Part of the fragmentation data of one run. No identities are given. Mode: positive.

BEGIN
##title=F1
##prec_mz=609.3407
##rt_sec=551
|| m/z || intensità ||
|| 607.3248 || 28 ||
|| 609.3404 || 1000 ||
END

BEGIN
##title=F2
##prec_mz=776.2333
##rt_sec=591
|| m/z || intensità ||
|| 223.0647 || 359 ||
|| 225.0435 || 174 ||
|| 281.0526 || 263 ||
|| 285.0098 || 173 ||
|| 299.0628 || 415 ||
|| 341.0174 || 145 ||
|| 355.0709 || 1000 ||
|| 356.0717 || 358 ||
|| 357.0710 || 165 ||
|| 359.0304 || 259 ||
|| 360.0342 || 137 ||
|| 371.1028 || 370 ||
|| 429.0932 || 180 ||
|| 773.4130 || 134 ||
END

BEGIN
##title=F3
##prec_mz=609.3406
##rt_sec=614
|| m/z || intensità ||
|| 607.3148 || 24 ||
|| 609.3414 || 1000 ||
END

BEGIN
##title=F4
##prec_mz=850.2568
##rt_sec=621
|| m/z || intensità ||
|| 149.0451 || 122 ||
|| 223.0619 || 245 ||
|| 266.9998 || 108 ||
|| 281.0510 || 182 ||
|| 285.0086 || 111 ||
|| 297.0839 || 114 ||
|| 299.0632 || 249 ||
|| 355.0724 || 1000 ||
|| 356.0714 || 361 ||
|| 357.0691 || 265 ||
|| 359.0284 || 187 ||
|| 371.1034 || 359 ||
|| 372.1031 || 114 ||
|| 429.0901 || 158 ||
END

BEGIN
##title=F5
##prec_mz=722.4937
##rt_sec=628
|| m/z || intensità ||
|| 495.2668 || 250 ||
|| 496.2674 || 42 ||
|| 551.3306 || 154 ||
|| 552.3297 || 51 ||
|| 607.3925 || 190 ||
|| 608.3992 || 44 ||
|| 609.3361 || 47 ||
|| 663.4655 || 73 ||
|| 685.4360 || 1000 ||
|| 686.4441 || 222 ||
END

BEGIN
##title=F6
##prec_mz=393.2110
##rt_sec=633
|| m/z || intensità ||
|| 391.2073 || 215 ||
|| 393.2119 || 1000 ||
END

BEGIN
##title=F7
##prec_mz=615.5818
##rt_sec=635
|| m/z || intensità ||
|| 613.3422 || 200 ||
|| 615.5814 || 1000 ||
END

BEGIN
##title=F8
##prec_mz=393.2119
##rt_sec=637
|| m/z || intensità ||
|| 184.8905 || 57 ||
|| 275.0753 || 58 ||
|| 391.2097 || 292 ||
|| 393.2118 || 1000 ||
END

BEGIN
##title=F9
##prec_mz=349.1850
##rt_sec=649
|| m/z || intensità ||
|| 347.1677 || 216 ||
|| 349.1853 || 1000 ||
END

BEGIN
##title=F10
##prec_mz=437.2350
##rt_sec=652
|| m/z || intensità ||
|| 435.2188 || 128 ||
|| 437.2370 || 1000 ||
END

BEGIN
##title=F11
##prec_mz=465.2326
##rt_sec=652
|| m/z || intensità ||
|| 419.2388 || 61 ||
|| 463.1988 || 66 ||
|| 463.2973 || 58 ||
|| 465.2311 || 1000 ||
END

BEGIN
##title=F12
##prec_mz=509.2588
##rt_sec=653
|| m/z || intensità ||
|| 506.2597 || 55 ||
|| 507.2078 || 67 ||
|| 507.2444 || 137 ||
|| 507.3351 || 80 ||
|| 509.2593 || 1000 ||
END

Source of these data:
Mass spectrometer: impact
Study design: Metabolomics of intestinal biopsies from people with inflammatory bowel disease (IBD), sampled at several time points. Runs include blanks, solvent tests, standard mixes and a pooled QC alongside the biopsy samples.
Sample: run type: blank
Repository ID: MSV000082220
